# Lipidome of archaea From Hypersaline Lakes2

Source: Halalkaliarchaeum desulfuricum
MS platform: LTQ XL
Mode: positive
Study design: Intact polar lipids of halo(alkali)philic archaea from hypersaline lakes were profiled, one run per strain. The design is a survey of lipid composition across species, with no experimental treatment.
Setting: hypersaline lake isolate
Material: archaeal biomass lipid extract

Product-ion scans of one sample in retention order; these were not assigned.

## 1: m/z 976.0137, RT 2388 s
955.7410:100
341.0961:78
973.7095:54
697.4165:47
941.7060:46
957.7200:46
956.8776:42
682.9474:38
901.7950:37
248.9850:26
696.4877:24
942.8889:16
945.7515:14
902.7784:13
616.0126:12
325.0167:12
695.3159:11
621.4528:10

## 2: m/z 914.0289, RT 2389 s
895.4094:100
621.4077:71
619.0656:22
647.7680:19
617.1131:10
341.0462:9
645.8126:8
896.5093:8
363.0995:7
893.7603:6
637.4520:6
911.9478:6
639.4070:5
747.6951:4
853.2943:4
641.2908:4
646.9072:4
617.8735:3

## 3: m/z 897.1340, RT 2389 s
879.5397:100
865.6755:43
249.0561:22
877.6951:15
603.4178:7
863.7261:7
880.5720:6
621.4436:5
864.9406:5
231.0385:3
601.4956:3
585.4326:3
866.6668:2
589.4989:2

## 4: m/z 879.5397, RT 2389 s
249.0889:100
585.3671:95
603.3832:88
601.5229:52
333.3847:31
581.4866:31
583.3796:29
305.1047:23
599.2655:22
231.0997:20
435.4239:15
529.4260:14
449.4785:14
571.3389:12
602.6820:10
217.0229:8
291.1806:8
861.8079:8

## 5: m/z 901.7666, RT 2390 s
883.5041:100
884.6312:35
869.7073:34
249.0879:28
881.7398:25
870.6796:16
867.7386:13
868.9457:11
881.0170:5
621.4841:4
603.3771:3
231.0532:3
733.6461:3
622.4975:2

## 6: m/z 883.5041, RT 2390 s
249.1299:100
585.3768:67
529.3088:64
603.4064:63
604.5017:22
231.0869:21
586.4426:17
449.3984:13
587.4639:10
530.4869:9
217.1021:8
250.2155:7
571.4429:7
357.3106:7
336.7540:5
335.3251:4
601.5593:4
605.4061:4

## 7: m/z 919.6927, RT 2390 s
643.4819:100
641.3948:85
363.1382:38
644.4680:26
642.4702:20
271.1097:9
639.4084:7
917.7300:6
887.7331:6
751.7278:3
901.7430:3
364.1997:3
671.7493:3
807.6673:2
888.7963:2

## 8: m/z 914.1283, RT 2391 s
895.6943:100
621.2748:93
895.0229:43
617.1907:25
341.1622:23
619.3341:22
639.5723:18
896.7795:16
647.8199:15
641.5781:15
897.7280:9
645.8621:9
637.6830:9
646.9849:8
893.9533:8
363.1090:8
618.6262:8
883.6541:8

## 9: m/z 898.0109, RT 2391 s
879.6476:100
880.6522:52
865.7378:49
249.0723:38
878.8358:23
866.6699:23
877.7322:18
621.3841:17
603.4022:10
865.0099:10
863.7441:8
231.0802:5
619.4485:5
601.4174:4
340.9883:4
585.5010:4
589.4988:3
604.5532:2

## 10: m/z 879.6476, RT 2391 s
249.0363:100
603.3187:94
585.3988:83
601.4261:28
599.2785:27
581.5663:26
583.3853:25
305.1087:20
604.5089:17
529.4213:15
231.1499:15
571.2523:15
586.4505:13
435.4530:13
449.3817:9
600.3565:8
217.0959:8
602.3884:7

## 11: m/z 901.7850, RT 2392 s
883.7056:100
869.7568:42
884.7311:42
881.5959:31
249.0750:30
882.9503:22
870.7862:18
867.7037:13
868.9072:8
603.4180:4
733.6212:3
621.3004:3
231.0188:3
622.5394:2

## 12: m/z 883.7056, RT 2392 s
249.0938:100
585.4704:79
529.3011:56
603.4152:41
337.4017:23
586.5295:17
231.0991:17
604.4910:10
530.3387:9
217.1083:9
435.4886:8
357.3297:7
449.5101:7
571.4249:7
605.5061:6
250.2494:5
572.3249:5
587.5453:4

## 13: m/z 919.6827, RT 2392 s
641.4228:100
643.4788:99
363.1224:46
642.6210:29
644.4262:27
917.7448:9
271.0176:8
639.4040:7
887.7529:5
751.7425:4
901.7625:4
671.8130:3
364.2437:3
888.7888:2
645.4136:2

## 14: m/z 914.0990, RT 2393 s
895.5623:100
621.3188:95
896.6389:20
619.0059:19
617.2379:18
894.7181:16
341.1732:15
647.8482:14
911.7383:10
641.4042:9
622.4031:9
639.4052:8
645.9048:8
893.6360:7
363.0970:7
637.4647:7
646.8953:7
648.8973:6

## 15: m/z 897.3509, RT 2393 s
879.5027:100
865.7088:33
249.0206:28
877.6550:22
880.6577:18
865.0974:15
863.7131:12
621.5164:10
866.5773:9
603.4562:6
601.4295:4
585.5090:4
231.0798:3
341.0861:3
619.4620:2
729.6651:2

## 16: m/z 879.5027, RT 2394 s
249.0291:100
603.4359:80
585.5251:63
601.3939:39
599.3870:39
583.5661:34
581.4819:33
305.1712:29
333.4152:23
584.8898:19
602.6834:18
231.0254:18
582.4955:12
435.4811:12
600.3699:11
861.5858:10
217.0495:9
571.5170:9

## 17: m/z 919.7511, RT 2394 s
643.5143:100
641.3916:82
363.1348:42
644.5424:22
642.4684:22
917.6844:9
639.3981:9
271.0554:7
919.7543:6
640.4555:4
671.8541:3
887.7162:3
751.7354:3
364.1863:3
645.5462:2
901.7250:2

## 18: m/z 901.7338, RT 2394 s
883.6762:100
869.8277:42
884.6100:41
248.9767:32
881.7394:28
882.9214:23
870.7877:17
867.6928:14
869.1770:13
880.6293:10
866.6338:4
621.4872:4
603.3593:3
231.0329:2
733.7726:2

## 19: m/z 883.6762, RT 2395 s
249.0358:100
585.3586:77
529.3904:64
603.3040:41
586.4131:21
604.4478:18
231.0789:17
449.4713:10
530.4423:8
217.0442:7
571.4138:7
435.3664:6
319.3954:5
305.1102:5
605.4443:4
491.4475:3
250.1496:3
583.6168:2

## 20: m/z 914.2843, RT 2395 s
621.3209:100
895.6295:81
894.9423:71
341.1902:39
619.3976:30
896.5779:27
617.0264:26
622.4954:25
618.5667:21
639.3796:18
637.5770:16
647.7513:16
641.3921:16
911.9522:13
363.0482:11
646.7758:9
897.8471:8
893.6572:8

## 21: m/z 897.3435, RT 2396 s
879.6756:100
865.7230:44
877.6207:33
249.1351:33
878.8606:24
863.6640:15
880.7365:14
621.3688:12
603.4678:10
864.8352:10
866.6241:7
601.3865:5
231.1280:4
341.0359:4
585.6130:4
599.4750:3
305.0980:3
323.1787:3

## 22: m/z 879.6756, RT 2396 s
249.0726:100
585.4764:90
603.4460:90
601.2735:50
583.4346:46
581.3997:44
305.1614:31
599.3632:26
231.0751:25
435.4999:16
571.5945:13
582.4342:13
529.3570:12
602.5607:11
217.1386:9
600.2196:9
323.0524:8
586.6058:8

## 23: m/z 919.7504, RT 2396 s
643.4797:100
641.4355:97
363.0979:48
642.5751:27
644.4329:24
639.4521:10
917.7342:8
271.0806:6
887.8115:4
364.1421:3
901.6641:3
645.5037:3
671.6815:3
751.8528:2

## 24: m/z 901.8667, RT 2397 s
883.6179:100
869.7458:37
884.7497:33
248.9886:24
881.6633:22
870.7601:17
867.6339:10
868.9084:7
603.4513:3
231.0631:3
880.5765:3
733.7298:3
621.4066:2

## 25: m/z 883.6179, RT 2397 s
249.0929:100
585.4045:60
529.3475:47
603.4687:46
231.0968:18
604.4541:16
586.4373:14
357.4369:11
530.3790:9
449.5449:8
571.4133:8
217.1066:7
491.5566:6
435.3580:5
587.6135:5
605.5416:5
653.6125:4
602.6793:4

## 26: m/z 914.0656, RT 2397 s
621.3990:100
895.6179:72
894.8965:34
341.0776:29
617.0764:24
619.5517:18
639.4624:18
896.6058:16
641.3982:15
622.3611:15
618.8829:13
637.5631:13
618.1545:12
363.0950:11
893.6800:9
911.9478:8
747.6721:7
647.8548:7

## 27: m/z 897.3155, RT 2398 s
879.6499:100
865.6638:44
877.5964:34
249.1182:30
878.5979:16
863.6420:16
880.6771:16
621.4590:13
603.2919:10
864.7397:10
866.7967:6
601.4418:5
585.3994:5
341.2095:5
231.1216:4
599.4962:4
305.0398:4
619.5264:3

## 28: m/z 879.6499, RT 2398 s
249.0399:100
603.5781:78
585.4777:74
599.4016:56
601.4078:47
583.4780:43
581.4177:41
305.1879:30
602.7568:19
231.0984:16
582.4393:13
529.3116:11
600.3558:11
571.5795:10
449.4569:9
859.7368:8
860.5727:8
569.4407:8

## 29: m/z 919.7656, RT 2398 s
643.5257:100
641.4543:95
363.0710:50
642.5693:24
644.4752:21
639.3583:13
917.6965:9
271.1413:7
919.7645:5
640.4360:4
645.3954:3
887.7283:3
364.0869:2
901.7393:2

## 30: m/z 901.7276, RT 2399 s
883.7065:100
869.7131:46
884.7098:37
249.0733:27
881.6470:23
870.7834:15
880.6551:14
867.6911:11
882.6752:10
866.7349:7
868.7967:6
621.3058:4
733.6121:3
231.0219:3
603.4616:3

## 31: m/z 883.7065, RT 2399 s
249.0301:100
529.2476:54
585.4897:49
603.4124:35
337.3989:29
586.4882:15
230.9565:14
604.3829:12
530.3576:9
449.4825:8
435.2933:5
305.2008:4
217.1015:4
571.4516:4
357.2674:4
584.7609:3
587.5490:3
450.4926:3

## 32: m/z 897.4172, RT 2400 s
879.6945:100
865.6818:53
877.6130:39
249.0832:38
880.7598:24
863.6128:21
878.6617:21
621.4836:20
864.6077:11
866.7746:10
603.5109:10
601.5179:6
341.1141:6
231.0871:5
599.4510:5
619.5231:4
305.0645:4
323.1537:3

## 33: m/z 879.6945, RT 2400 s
249.1318:100
603.4806:73
585.5385:69
601.3182:49
583.3724:39
599.3510:35
581.3949:33
305.1863:32
231.0006:17
529.4353:16
600.4026:12
584.5994:12
582.3238:10
586.6321:9
602.3754:9
571.5590:9
449.5516:8
861.6464:8

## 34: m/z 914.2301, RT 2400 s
621.4659:100
895.6169:66
639.4753:33
894.8992:31
341.1692:31
616.9592:27
363.1976:23
641.4145:22
619.3678:21
622.5169:20
637.3047:17
896.7255:16
647.8554:14
618.7007:11
897.6288:7
883.7894:7
453.5120:6
271.1902:6

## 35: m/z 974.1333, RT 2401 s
953.7788:100
954.7723:87
939.7691:53
940.7410:29
249.0712:27
955.7783:18
415.9630:16
941.7670:11
696.5467:11
697.4495:9
942.6977:8
971.8613:6
956.7801:6
694.3227:6
693.7020:5
231.0331:5
695.2927:5
250.0626:4

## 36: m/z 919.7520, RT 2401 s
643.4501:100
641.3779:98
363.1249:53
642.5779:29
644.4639:21
639.3586:14
917.5889:9
271.0666:6
645.5229:4
887.7850:3
364.0634:3
901.8167:2

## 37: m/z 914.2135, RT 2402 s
621.4718:100
895.5156:94
619.2857:38
617.1045:31
341.1255:28
639.4794:27
618.5527:21
641.4363:20
637.4792:20
896.7037:17
894.5751:16
363.0733:15
622.5033:15
620.5327:11
647.7231:9
911.7989:8
747.6505:7
883.5989:7

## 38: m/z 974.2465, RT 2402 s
953.7524:100
954.8077:72
939.7289:55
249.0349:26
955.7275:21
940.7508:21
941.6904:15
415.9868:11
231.0585:7
942.6756:7
971.7210:7
697.3492:7
696.2736:6
957.0538:5
694.5389:4
695.2679:4
341.1212:4
879.3760:4

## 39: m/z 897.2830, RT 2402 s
879.6320:100
865.6353:52
877.5622:48
249.1186:35
878.7316:35
863.6329:25
621.4844:17
864.6335:12
880.7385:11
603.4976:10
341.1537:7
601.3895:5
231.0101:5
599.3104:5
585.3200:5
305.0868:5
866.6780:5
323.1517:4

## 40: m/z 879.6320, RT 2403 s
249.0403:100
585.3478:75
603.4534:65
599.2167:46
601.2966:43
581.4048:42
583.5458:40
305.2004:30
861.6672:14
602.5311:13
231.0919:11
323.1585:10
217.0150:10
859.7287:10
600.3094:8
529.2797:7
335.3301:6
582.4047:6

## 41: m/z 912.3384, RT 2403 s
621.2026:100
893.5554:90
341.0951:78
895.7015:70
617.0100:59
645.8745:54
909.7632:48
894.6481:45
901.8404:37
614.9510:36
892.1580:35
639.5627:33
873.6777:32
619.4053:30
618.7667:27
646.9810:24
899.4846:22
643.7275:21

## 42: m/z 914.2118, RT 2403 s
621.4337:100
895.6152:76
619.1671:40
341.1261:39
641.3888:30
617.0342:30
639.3829:26
637.5029:22
363.2477:20
622.5424:14
618.0461:12
894.7036:9
647.7551:8
896.7800:7
893.6110:7
747.6924:7
911.8027:6
667.7244:6

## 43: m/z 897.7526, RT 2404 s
879.6445:100
865.6309:46
249.0717:36
877.6054:34
878.6443:27
880.6062:27
621.4001:26
863.6102:14
864.6503:13
866.7454:13
603.4757:11
341.2125:7
619.4097:7
622.4492:6
305.0565:5
231.0876:5
323.0874:4
599.3619:4

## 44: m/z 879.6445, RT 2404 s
249.1284:100
603.4067:57
585.4076:56
601.4199:47
599.2590:43
583.5121:42
581.4174:36
333.3651:23
305.0915:22
231.1347:20
582.4239:16
586.4998:15
529.4606:13
602.7246:13
600.3747:13
861.9775:12
859.7363:11
860.8649:11

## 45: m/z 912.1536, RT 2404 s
893.7374:100
893.0291:72
645.8478:57
894.6921:45
895.7363:44
617.3852:43
341.2575:30
909.7388:27
621.4229:24
643.8055:24
637.5703:21
639.5986:20
877.9817:20
608.7553:19
619.4732:19
635.4396:18
615.0600:17
638.9263:16

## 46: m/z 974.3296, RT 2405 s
953.7591:100
954.7090:81
939.7183:47
940.8007:39
955.8249:25
249.0997:23
941.8718:12
416.0921:11
972.6907:11
956.7922:10
697.4971:9
696.2831:8
942.6557:7
695.4174:6
694.3101:6
957.8135:6
971.7836:5
803.7650:4

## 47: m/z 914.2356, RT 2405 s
621.4479:100
895.5803:69
341.1299:39
619.3011:32
618.5021:31
616.9650:31
894.8477:26
641.4818:25
639.5244:24
363.0673:23
637.5118:20
622.5510:17
896.6353:15
747.7034:14
894.0622:9
883.6526:7
897.8911:6
647.8580:6

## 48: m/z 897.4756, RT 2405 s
879.6661:100
865.6119:49
877.5488:49
249.0609:39
878.6223:32
863.6292:25
621.4949:20
880.7516:17
864.6524:14
341.2077:12
603.4239:10
866.6951:7
601.4677:7
619.4079:7
231.1470:7
599.3409:6
622.5143:6
305.0522:5

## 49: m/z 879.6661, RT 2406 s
249.1407:100
585.4872:63
603.3450:60
601.2858:51
599.4152:47
581.3228:35
583.3823:32
305.1691:23
231.0845:21
333.3373:20
602.3806:16
582.4421:16
600.4423:14
584.5504:12
860.8962:10
529.3602:10
861.7898:10
571.5323:9

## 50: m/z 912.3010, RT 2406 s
893.5995:100
621.4512:88
909.8055:58
341.0272:47
615.0027:36
892.6575:25
608.7358:21
617.2491:20
618.5764:19
894.6249:19
619.2547:18
895.6206:17
639.3578:16
891.7961:16
910.7715:16
636.6381:13
901.3907:13
551.7451:12

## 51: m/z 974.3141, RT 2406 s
953.6263:100
954.7039:79
939.7954:47
940.8140:29
249.1165:21
955.7929:20
697.4935:11
941.7764:10
971.8367:10
972.6118:7
942.6984:7
341.2056:6
416.0630:5
956.8057:5
694.4033:5
231.0137:5
943.8445:4
901.5330:4

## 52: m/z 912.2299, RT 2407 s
893.7270:100
893.0634:93
894.7402:76
645.7274:65
341.2092:61
892.1191:59
621.4730:48
617.0272:47
910.7066:44
619.4995:43
608.7072:42
909.7190:38
895.6973:32
643.7258:26
901.8367:21
618.4128:20
891.2706:20
639.5999:18

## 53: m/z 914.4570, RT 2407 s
621.3254:100
895.6353:57
619.0876:52
894.9070:49
641.3867:48
639.3212:47
341.1401:37
637.4359:37
363.0566:34
617.2009:24
622.3727:19
896.6152:16
883.7078:13
667.6054:11
897.7302:9
893.5966:8
271.0266:8
616.2155:7

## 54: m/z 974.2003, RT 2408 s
953.7332:100
954.7007:82
939.7393:57
940.7337:30
249.1778:28
955.8091:18
942.8706:12
696.4579:9
941.7905:9
971.7664:8
694.1674:6
972.5833:6
697.4637:6
695.4272:5
956.8626:5
416.1250:4
588.6600:4
231.1718:4

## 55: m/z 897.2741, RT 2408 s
879.6782:100
877.5818:56
865.7441:44
249.0932:41
878.7485:37
621.3565:32
863.6129:27
864.7334:18
603.4006:9
622.4435:9
341.1204:9
599.4705:7
601.3561:6
231.0241:5
619.5692:4
585.4572:4
323.0851:4
305.1584:4

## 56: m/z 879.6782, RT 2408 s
249.0559:100
585.5103:53
603.4990:49
601.3467:47
583.4762:41
581.3796:41
599.3206:40
305.0806:33
602.5759:22
861.7142:19
600.3876:17
231.0631:16
584.6960:15
859.6266:13
571.4884:10
582.3145:9
860.6328:9
435.4293:9

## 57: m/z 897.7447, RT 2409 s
879.6965:100
878.8503:62
877.6841:62
249.0923:55
865.6910:54
621.3707:46
863.6589:34
880.6422:32
864.7440:20
341.1382:18
866.7444:14
622.3766:13
603.4269:11
619.5029:11
601.4477:9
305.0974:9
323.0796:8
231.0643:7

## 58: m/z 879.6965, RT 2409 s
249.0374:100
603.4063:52
585.4918:49
581.4473:41
599.4041:41
601.4081:38
583.3690:36
305.1063:36
333.3438:29
602.6192:23
600.5831:22
231.1268:18
859.7597:14
584.3022:11
860.7471:10
529.4314:10
571.4327:10
604.4521:10

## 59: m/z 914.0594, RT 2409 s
621.3588:100
895.4161:72
341.1772:43
619.2242:39
617.1567:27
639.4882:25
641.4214:21
363.1973:14
637.3671:14
618.4562:11
616.5426:10
747.6601:8
894.1724:7
667.7579:7
271.0201:6
453.4164:6
883.5945:6
622.3174:5

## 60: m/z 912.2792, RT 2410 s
621.4998:100
893.5244:74
341.0771:72
619.2284:45
639.4722:44
895.7937:41
909.9328:37
892.5510:30
891.5880:28
894.6992:27
616.9576:25
645.6429:25
608.7330:20
646.8632:16
876.7405:16
363.2266:16
637.5825:15
643.7574:14

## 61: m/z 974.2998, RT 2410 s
953.7570:100
954.7551:74
939.6959:38
940.7546:34
955.7878:24
249.1133:23
971.8870:19
941.6994:11
697.4943:10
693.9357:6
972.6800:5
695.2736:5
341.0414:5
956.7710:5
942.6339:4
696.3514:4
416.1548:4
663.3150:4

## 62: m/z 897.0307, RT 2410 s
879.6643:100
877.6983:97
621.3307:92
878.8090:86
249.1953:62
865.6672:61
863.6657:49
622.4510:29
864.7175:27
876.9783:22
341.2156:16
603.4927:16
599.4091:11
231.0783:11
619.4689:11
323.0338:9
601.3915:9
305.1723:7

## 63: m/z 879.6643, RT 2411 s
249.0434:100
599.4274:54
601.4533:54
603.5039:48
583.4162:46
581.3538:42
585.5382:42
305.0922:32
231.1845:19
860.7678:17
602.6749:15
859.8115:14
600.4355:13
584.5132:13
571.4418:10
582.3786:10
435.4597:7
323.0331:7

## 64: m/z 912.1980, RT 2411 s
893.5701:100
621.4573:100
341.1258:94
909.7438:79
639.5616:78
619.2834:62
895.7706:45
643.9285:37
645.8574:36
892.4228:35
910.6868:34
894.7266:33
891.5071:32
646.8875:27
901.4832:26
615.1378:21
644.9684:20
363.1384:19

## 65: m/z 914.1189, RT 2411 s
621.4109:100
895.3794:99
341.1224:52
618.8195:41
616.9913:40
619.4631:31
639.4397:26
641.4365:23
363.0638:22
637.4105:19
747.6430:10
897.8066:9
893.9824:8
667.5854:8
896.5696:8
883.6174:7
617.9908:7
615.9789:7

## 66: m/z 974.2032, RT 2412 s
953.7229:100
954.8179:82
939.6990:46
940.8262:26
249.1360:23
941.9944:18
955.8050:17
971.7872:10
956.8242:7
693.3882:6
696.3733:6
697.3864:5
694.4085:5
695.4547:5
416.0651:5
341.0225:4
231.1124:4
663.6667:3

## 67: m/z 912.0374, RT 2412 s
893.6169:100
639.5261:75
891.7729:68
341.1981:59
892.8188:52
894.6088:50
645.8577:45
363.0599:36
909.8336:29
619.3648:28
644.8940:25
617.1301:23
614.9225:22
621.0405:21
249.1773:20
643.7681:15
616.3958:14
637.6650:14

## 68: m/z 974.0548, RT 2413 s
953.7103:100
954.7173:52
939.7236:41
940.7167:27
249.0652:25
955.7310:17
941.6716:7
695.4367:7
696.3264:5
231.1436:4
694.3463:4
693.2442:4
971.7311:4
942.6229:4
341.2075:3
857.4843:2
250.1311:2
416.1005:2

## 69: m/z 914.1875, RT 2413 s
621.4457:100
895.5515:59
639.4718:46
341.1689:45
617.0887:36
619.3322:34
618.6622:32
641.4890:31
363.1003:30
637.3527:28
894.7512:14
883.6829:10
747.7811:8
616.3975:8
667.7952:8
271.0487:8
803.7814:6
897.6568:5

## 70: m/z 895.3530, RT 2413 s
877.6155:100
875.6944:53
621.4299:52
863.6335:48
249.0380:48
876.8321:31
861.7233:26
878.7087:23
599.3394:17
862.8810:14
864.6633:13
619.5292:10
601.5598:8
231.1180:7
617.4114:6
305.0123:6
581.4988:5
585.3265:5

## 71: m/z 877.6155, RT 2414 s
599.3455:100
249.0725:79
581.3937:77
305.1120:46
583.4601:32
601.4701:28
859.7087:23
231.1442:18
600.5186:16
582.3984:11
845.6392:9
323.0906:9
857.6754:8
291.1143:7
216.9440:6
567.5624:6
603.4004:5
334.3312:5

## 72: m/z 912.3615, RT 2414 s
621.5266:100
341.0187:94
893.7181:60
617.1094:53
895.7249:46
618.7564:44
639.4214:41
894.8501:39
909.8127:38
619.5005:35
637.1056:29
892.6846:28
910.8232:18
901.0271:18
615.8075:12
664.6413:12
608.9025:11
645.0487:11

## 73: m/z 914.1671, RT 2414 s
621.3917:100
618.9828:71
341.1263:53
895.0032:45
895.7081:38
617.2027:37
641.5001:36
639.4240:34
637.4775:28
363.2036:23
883.6937:11
747.6993:10
667.7897:10
616.5371:10
897.7385:7
271.0511:7
618.0957:5
893.9263:5

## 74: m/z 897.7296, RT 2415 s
879.6577:100
877.6311:65
621.4119:51
249.1345:49
865.6572:46
878.6483:46
863.6211:31
622.4041:29
880.6538:25
341.1088:20
864.6636:19
619.4829:15
603.3784:11
866.7023:11
323.1077:9
305.0742:9
623.3988:7
601.4441:7
